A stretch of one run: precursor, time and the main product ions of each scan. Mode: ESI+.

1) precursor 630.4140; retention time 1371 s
over 25%: 630.414 | up to 25%: 199.132,277.218,628.415,628.913

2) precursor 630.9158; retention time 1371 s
over 25%: 630.916 | up to 25%: 277.216,628.412,628.916

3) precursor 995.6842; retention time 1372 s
over 25%: 995.686 | up to 25%: 255.234,283.263,683.382,993.661,993.745

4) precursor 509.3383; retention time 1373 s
over 25%: 509.337 | up to 25%: 508.366,508.869

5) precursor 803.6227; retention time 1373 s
over 25%: 803.622 | up to 25%: 801.520,801.589

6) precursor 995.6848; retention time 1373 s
over 25%: 995.685 | up to 25%: 283.264,683.382,993.647,993.740

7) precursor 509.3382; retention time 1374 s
over 25%: 509.338 | up to 25%: 508.367,508.869

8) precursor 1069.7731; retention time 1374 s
over 25%: 1069.773 | up to 25%: 771.525,772.525,787.516,788.522,1067.757

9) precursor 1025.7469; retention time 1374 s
over 25%: 1025.746 | up to 25%: 727.498,728.498,743.490,799.516,1022.706,1023.731

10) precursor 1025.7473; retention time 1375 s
over 25%: 1023.733,1025.748 | up to 25%: 727.496,743.492,799.520,815.512,1022.709

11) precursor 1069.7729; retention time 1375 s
over 25%: 1067.759,1069.773 | up to 25%: 771.524,772.524,787.520,788.523,843.543,857.560

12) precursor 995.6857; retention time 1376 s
over 25%: 995.686 | up to 25%: 283.264,683.384,993.644,993.743

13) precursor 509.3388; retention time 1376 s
over 25%: 509.338 | up to 25%: 469.378

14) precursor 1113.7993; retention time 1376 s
over 25%: 1111.784,1113.799 | up to 25%: 533.293,815.550,816.551,831.544,832.549,887.575

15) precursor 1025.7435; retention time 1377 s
over 25%: 1023.730,1025.745 | up to 25%: 727.497,1022.708

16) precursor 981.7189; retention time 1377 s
over 25%: 979.706,981.720 | up to 25%: 683.471,755.496

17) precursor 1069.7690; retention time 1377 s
over 25%: 1067.757,1069.770 | up to 25%: 771.520,772.523,787.516,788.521,843.543,859.541

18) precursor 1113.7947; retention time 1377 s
over 25%: 1111.783,1113.798 | up to 25%: 815.549,816.552,831.544,832.546,903.564

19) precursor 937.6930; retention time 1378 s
over 25%: 935.681,937.694 | up to 25%: 90.977

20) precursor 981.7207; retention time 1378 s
over 25%: 979.704,981.719

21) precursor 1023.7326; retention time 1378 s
over 25%: 1023.730 | up to 25%: 81.070,307.263,308.268,309.279,310.283,727.496,743.491,799.517,1021.704

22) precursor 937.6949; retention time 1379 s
over 25%: 935.678,937.693 | up to 25%: 199.133

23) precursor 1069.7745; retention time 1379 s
over 25%: 1067.756,1069.770 | up to 25%: 771.522,772.523,787.516

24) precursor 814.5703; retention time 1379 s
over 25%: 814.570 | up to 25%: 90.977,185.133,214.157,226.951

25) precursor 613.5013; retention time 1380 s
over 25%: 613.502 | up to 25%: 309.281,610.936,611.415,611.915

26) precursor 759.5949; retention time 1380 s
over 25%: 759.596 | up to 25%: 226.951,757.508,757.553

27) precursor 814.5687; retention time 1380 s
over 25%: 814.571 | up to 25%: 81.032,173.155,185.134,214.156,226.953

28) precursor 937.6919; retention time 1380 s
over 25%: 935.680,937.694 | up to 25%: 199.133

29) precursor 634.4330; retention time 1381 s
over 25%: 634.434 | up to 25%: 226.950,307.265,309.281,632.439,632.923

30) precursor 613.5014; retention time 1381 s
over 25%: 613.502 | up to 25%: 309.282,611.415,611.916

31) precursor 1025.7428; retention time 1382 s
over 25%: 1023.731,1025.746 | up to 25%: 727.496,743.493

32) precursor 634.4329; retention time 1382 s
over 25%: 634.433 | up to 25%: 90.977,226.951,307.263,309.280,632.439,632.920

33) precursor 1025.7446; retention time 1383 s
over 25%: 1023.730,1025.745 | up to 25%: 727.495,743.490,799.516

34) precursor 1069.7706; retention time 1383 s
over 25%: 1067.756,1069.771 | up to 25%: 771.523,772.526,785.500,787.517,788.519,843.541

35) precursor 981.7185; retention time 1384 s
over 25%: 979.705,981.720

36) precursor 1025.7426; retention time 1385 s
over 25%: 1023.730,1025.745 | up to 25%: 727.494,743.492

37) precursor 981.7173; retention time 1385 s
over 25%: 979.705,981.719 | up to 25%: 683.470

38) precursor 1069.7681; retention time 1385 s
over 25%: 1067.757,1069.772 | up to 25%: 771.522,772.526,787.517,788.520,843.544

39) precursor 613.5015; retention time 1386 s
over 25%: 613.501 | up to 25%: 611.414,611.914

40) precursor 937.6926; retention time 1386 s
over 25%: 935.678,937.693

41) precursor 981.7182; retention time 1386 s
over 25%: 979.704,981.720

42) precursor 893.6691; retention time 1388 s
over 25%: 891.653,893.668

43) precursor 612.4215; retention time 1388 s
over 25%: 612.421 | up to 25%: 307.264,309.279,331.212,609.926,610.434,610.472,610.906

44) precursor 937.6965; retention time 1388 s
over 25%: 935.679,937.694

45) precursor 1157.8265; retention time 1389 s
over 25%: 1155.808,1157.823 | up to 25%: 577.319,859.575,860.578,861.583,873.553,875.570,876.575,931.597

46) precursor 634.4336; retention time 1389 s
over 25%: 634.434 | up to 25%: 226.952,307.263,309.281,632.444,632.924

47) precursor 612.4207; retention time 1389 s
over 25%: 612.420 | up to 25%: 81.069,307.264,309.280,610.433,610.472

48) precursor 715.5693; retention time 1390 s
over 25%: 715.569 | up to 25%: 226.953,611.414,612.418,678.962,679.462,713.487,713.990

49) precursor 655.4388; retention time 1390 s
over 25%: 655.439 | up to 25%: 307.263,309.280,310.284,621.425,621.929,653.452,653.495

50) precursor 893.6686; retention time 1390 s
over 25%: 891.653,893.668

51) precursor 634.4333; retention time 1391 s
over 25%: 634.432 | up to 25%: 226.951,307.264,309.279,632.445,632.921

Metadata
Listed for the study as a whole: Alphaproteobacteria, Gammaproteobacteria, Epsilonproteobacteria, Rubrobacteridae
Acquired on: maXis
Sample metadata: method: C18 reversed phase, positive ESI, maXis QToF; extract: acetone extract of biomass; material: bacterial cells
Dataset: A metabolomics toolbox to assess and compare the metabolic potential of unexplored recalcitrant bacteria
